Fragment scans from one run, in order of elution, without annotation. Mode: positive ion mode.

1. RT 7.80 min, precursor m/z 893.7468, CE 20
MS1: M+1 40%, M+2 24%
m/z (Th) | Height
121.110 | 107
135.119 | 111
159.111 | 264
261.223 | 188
265.247 | 142
317.258 | 133
335.262 | 105
575.485 | 132
577.509 | 621
577.557 | 182
578.514 | 203
579.516 | 214
580.545 | 128
593.503 | 223
593.529 | 274
594.528 | 134
595.472 | 303
596.459 | 132
596.481 | 144
597.455 | 129
597.489 | 682
597.519 | 227
598.460 | 119
598.481 | 302
599.484 | 149
599.511 | 242
605.542 | 287
605.571 | 192
618.524 | 426
619.529 | 1000
620.539 | 345
859.794 | 162
875.738 | 458
876.707 | 156
877.720 | 180
893.736 | 233

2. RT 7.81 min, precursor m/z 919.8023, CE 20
m/z (Th) | Height
109.100 | 84
149.126 | 107
248.242 | 84
261.223 | 145
319.215 | 112
397.373 | 112
575.499 | 80
599.503 | 82
600.495 | 193
601.479 | 84
601.520 | 625
602.491 | 95
602.515 | 326
602.556 | 96
603.530 | 676
603.565 | 163
604.536 | 996
605.543 | 980
606.546 | 209
607.561 | 88
615.500 | 81
616.500 | 189
617.512 | 516
618.517 | 1000
619.517 | 780
620.529 | 224
620.552 | 77
621.526 | 98
621.560 | 91
645.555 | 91
775.647 | 80
883.758 | 107
885.779 | 168
885.817 | 169
886.789 | 152
901.787 | 127

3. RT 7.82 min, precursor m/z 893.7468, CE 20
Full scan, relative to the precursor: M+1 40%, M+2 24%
m/z (Th) | Height
109.104 | 64
121.104 | 111
163.149 | 94
260.210 | 84
263.236 | 130
337.273 | 87
575.505 | 168
576.470 | 72
577.514 | 687
578.510 | 216
579.523 | 153
591.488 | 66
592.481 | 61
593.489 | 112
593.513 | 275
595.459 | 248
596.473 | 97
597.488 | 816
598.476 | 81
598.505 | 133
599.493 | 298
601.533 | 67
603.519 | 66
605.451 | 139
605.535 | 251
606.572 | 58
618.509 | 90
619.529 | 1000
620.530 | 449
620.853 | 75
621.536 | 127
860.723 | 83
875.700 | 256
876.705 | 113
876.742 | 94
893.746 | 210

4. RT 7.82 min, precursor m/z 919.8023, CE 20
m/z (Th) | Height
123.120 | 117
135.118 | 100
263.242 | 73
265.251 | 66
279.234 | 82
339.284 | 71
398.389 | 104
494.385 | 66
575.501 | 108
576.512 | 66
601.518 | 605
602.504 | 83
602.522 | 201
603.529 | 533
604.541 | 686
605.548 | 1000
606.521 | 66
606.550 | 284
607.565 | 74
615.494 | 95
616.505 | 267
617.490 | 157
617.518 | 146
618.514 | 714
619.524 | 624
620.533 | 329
621.514 | 138
621.553 | 123
645.536 | 198
883.759 | 71
885.753 | 83
885.791 | 158
886.802 | 187
901.773 | 88
902.773 | 68
919.790 | 197

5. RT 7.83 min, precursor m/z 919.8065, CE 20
m/z (Th) | Height
135.116 | 90
261.207 | 236
279.226 | 111
280.233 | 121
305.242 | 94
339.278 | 102
575.489 | 99
575.511 | 146
576.504 | 99
600.505 | 100
601.519 | 529
602.511 | 239
603.506 | 317
603.542 | 608
604.505 | 95
604.540 | 759
605.545 | 824
606.554 | 287
615.504 | 155
616.486 | 210
616.517 | 219
617.495 | 354
617.526 | 265
618.516 | 572
619.527 | 1000
620.510 | 149
620.537 | 417
621.519 | 93
621.547 | 331
622.544 | 90
645.557 | 234
646.554 | 95
883.757 | 154
885.769 | 97
885.805 | 113
901.765 | 176

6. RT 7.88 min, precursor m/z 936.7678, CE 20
m/z (Th) | Height
177.165 | 50
305.249 | 629
306.241 | 60
361.268 | 145
597.491 | 182
598.505 | 46
639.477 | 41
639.510 | 192
641.505 | 66
792.621 | 55
820.221 | 62
919.737 | 922
920.739 | 1000
921.712 | 110
921.753 | 133

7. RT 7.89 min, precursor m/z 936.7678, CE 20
m/z (Th) | Height
145.104 | 53
261.216 | 45
303.229 | 56
305.249 | 527
306.251 | 114
361.285 | 157
597.475 | 164
599.497 | 82
639.509 | 92
641.504 | 72
641.530 | 75
919.738 | 973
919.807 | 47
920.738 | 1000
921.725 | 297
921.780 | 110

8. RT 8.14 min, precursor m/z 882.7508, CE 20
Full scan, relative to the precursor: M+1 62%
m/z (Th) | Height
121.105 | 67
123.117 | 169
149.136 | 65
161.136 | 92
187.148 | 77
197.132 | 81
199.080 | 124
261.221 | 275
262.227 | 65
273.232 | 154
317.247 | 108
494.985 | 71
525.287 | 67
552.495 | 85
583.479 | 86
585.424 | 128
585.493 | 371
587.437 | 80
587.490 | 440
587.510 | 1000
588.502 | 546
588.530 | 110
589.514 | 159
595.440 | 503
595.465 | 295
595.498 | 124
596.473 | 113
597.500 | 198
598.501 | 177
599.496 | 160
728.603 | 197
865.705 | 169
865.744 | 160
866.704 | 74
866.744 | 170
882.742 | 754

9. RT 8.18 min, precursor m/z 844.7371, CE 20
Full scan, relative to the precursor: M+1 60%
m/z (Th) | Height
108.088 | 87
111.109 | 79
111.114 | 81
113.097 | 135
121.099 | 389
135.106 | 146
135.123 | 111
261.207 | 98
265.252 | 77
317.258 | 111
318.255 | 148
335.250 | 249
499.434 | 82
545.427 | 138
545.457 | 201
546.440 | 164
547.470 | 265
548.486 | 140
549.488 | 590
550.505 | 183
571.457 | 1000
572.494 | 275
573.481 | 460
573.515 | 132
574.489 | 130
574.516 | 103
575.520 | 106
576.484 | 585
601.511 | 643
602.500 | 116
602.527 | 98
789.911 | 87
810.667 | 127
827.693 | 109
834.830 | 90
844.728 | 576

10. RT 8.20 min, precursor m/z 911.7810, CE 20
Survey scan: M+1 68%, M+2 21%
m/z (Th) | Height
171.091 | 286
192.165 | 443
216.194 | 300
305.230 | 286
531.429 | 457
565.811 | 272
597.486 | 572
598.502 | 557
599.509 | 1000
602.540 | 371
612.517 | 257
615.378 | 386
756.326 | 486
854.714 | 286
877.718 | 286
892.692 | 500
894.756 | 257
895.733 | 871
901.144 | 286

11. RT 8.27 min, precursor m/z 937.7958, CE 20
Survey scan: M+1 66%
m/z (Th) | Height
451.504 | 375
468.492 | 1000
567.741 | 536
597.490 | 322
599.496 | 322
621.599 | 393
622.099 | 500
622.169 | 322
641.507 | 786
921.755 | 393
937.789 | 571

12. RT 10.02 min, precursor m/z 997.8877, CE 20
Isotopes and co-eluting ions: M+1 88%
m/z (Th) | Height
167.186 | 382
387.391 | 191
531.776 | 298
596.466 | 137
679.370 | 191
700.664 | 183
939.829 | 420
952.505 | 458
997.883 | 1000

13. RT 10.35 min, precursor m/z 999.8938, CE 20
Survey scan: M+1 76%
m/z (Th) | Height
109.111 | 500
124.123 | 245
145.107 | 213
163.155 | 192
216.195 | 309
262.227 | 934
262.240 | 351
281.272 | 255
320.265 | 213
374.303 | 500
597.393 | 223
597.476 | 192
597.509 | 713
598.500 | 383
601.477 | 277
601.508 | 787
617.523 | 266
659.361 | 532
659.593 | 202
699.628 | 1000
700.629 | 606
701.651 | 192
702.609 | 444
702.641 | 447
726.171 | 287
809.186 | 511
980.836 | 426
981.891 | 287
983.822 | 255
997.885 | 213
997.925 | 213

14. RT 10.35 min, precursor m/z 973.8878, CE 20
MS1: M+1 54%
m/z (Th) | Height
125.092 | 115
261.214 | 99
353.300 | 109
491.387 | 135
593.895 | 94
599.489 | 135
600.472 | 115
600.502 | 222
600.529 | 104
601.515 | 94
659.650 | 109
672.606 | 151
674.430 | 146
674.610 | 146
675.600 | 99
675.621 | 109
675.655 | 94
675.725 | 167
677.634 | 99
678.610 | 104
688.579 | 120
925.825 | 99
937.847 | 115
939.827 | 255
954.876 | 109
955.822 | 94
970.861 | 125
973.881 | 1000

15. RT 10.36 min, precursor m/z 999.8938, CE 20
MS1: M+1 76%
m/z (Th) | Height
161.139 | 196
259.211 | 161
260.984 | 545
261.221 | 294
319.254 | 315
320.277 | 287
349.287 | 294
442.363 | 210
571.244 | 524
597.518 | 573
598.492 | 1000
599.495 | 175
599.522 | 133
659.587 | 168
661.587 | 189
700.624 | 797
701.643 | 476
702.635 | 126
702.668 | 539
703.637 | 392
722.134 | 196
810.684 | 545
954.744 | 133
981.905 | 140
983.957 | 154
997.873 | 140
997.912 | 154
999.907 | 126

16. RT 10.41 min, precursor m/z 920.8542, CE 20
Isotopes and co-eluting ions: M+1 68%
m/z (Th) | Height
139.145 | 100
239.234 | 60
247.243 | 46
415.313 | 55
577.519 | 947
578.523 | 321
579.535 | 57
591.546 | 98
592.545 | 51
619.570 | 83
621.541 | 110
621.581 | 671
622.564 | 120
622.588 | 287
623.551 | 43
623.586 | 46
633.563 | 58
633.590 | 42
634.581 | 50
647.595 | 1000
648.552 | 304
648.608 | 334
649.581 | 55
649.610 | 53
904.853 | 41
920.846 | 268

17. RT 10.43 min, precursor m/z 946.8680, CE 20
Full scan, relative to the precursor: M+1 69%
m/z (Th) | Height
265.241 | 43
265.257 | 82
603.487 | 67
603.536 | 929
604.519 | 133
604.546 | 225
605.550 | 41
647.575 | 680
647.603 | 1000
648.598 | 750
649.585 | 81
649.617 | 61

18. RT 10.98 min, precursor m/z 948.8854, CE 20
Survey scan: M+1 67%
m/z (Th) | Height
139.152 | 46
252.805 | 41
577.479 | 49
577.521 | 576
578.514 | 131
578.538 | 274
579.531 | 55
591.548 | 42
605.534 | 64
606.538 | 62
606.572 | 41
649.546 | 49
649.587 | 383
649.615 | 463
650.630 | 415
661.572 | 101
675.623 | 1000
675.799 | 98
676.628 | 199
676.658 | 80
677.645 | 110

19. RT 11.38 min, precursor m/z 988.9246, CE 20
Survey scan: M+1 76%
m/z (Th) | Height
263.240 | 119
319.263 | 60
575.502 | 435
576.492 | 44
576.509 | 98
603.525 | 542
603.550 | 323
604.544 | 421
605.537 | 45
605.560 | 99
687.620 | 1000
688.634 | 374
689.652 | 188
690.637 | 54
691.647 | 641
691.689 | 145
692.659 | 344
693.640 | 98
714.811 | 89
715.655 | 244
716.625 | 64
716.673 | 59
988.919 | 548

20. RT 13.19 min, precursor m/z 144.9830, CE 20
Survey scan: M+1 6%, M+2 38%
m/z (Th) | Height
105.952 | 1000

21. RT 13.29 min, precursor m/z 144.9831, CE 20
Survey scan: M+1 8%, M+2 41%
m/z (Th) | Height
103.957 | 1000

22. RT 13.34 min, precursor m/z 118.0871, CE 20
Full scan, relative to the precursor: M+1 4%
m/z (Th) | Height
118.085 | 1000
118.097 | 420

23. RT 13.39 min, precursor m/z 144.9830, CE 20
m/z (Th) | Height
103.951 | 1000

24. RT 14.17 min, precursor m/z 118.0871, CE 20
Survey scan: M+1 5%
m/z (Th) | Height
118.084 | 1000
118.091 | 316

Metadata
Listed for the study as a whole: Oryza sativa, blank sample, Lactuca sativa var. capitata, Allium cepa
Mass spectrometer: Waters Xevo G2 Q-Tof
This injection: cultivar: Masshokutou; tissue: seed; organism: Glycine max; biomaterial provider: NARO Genebank; bio material: MAFF:JP27603
Data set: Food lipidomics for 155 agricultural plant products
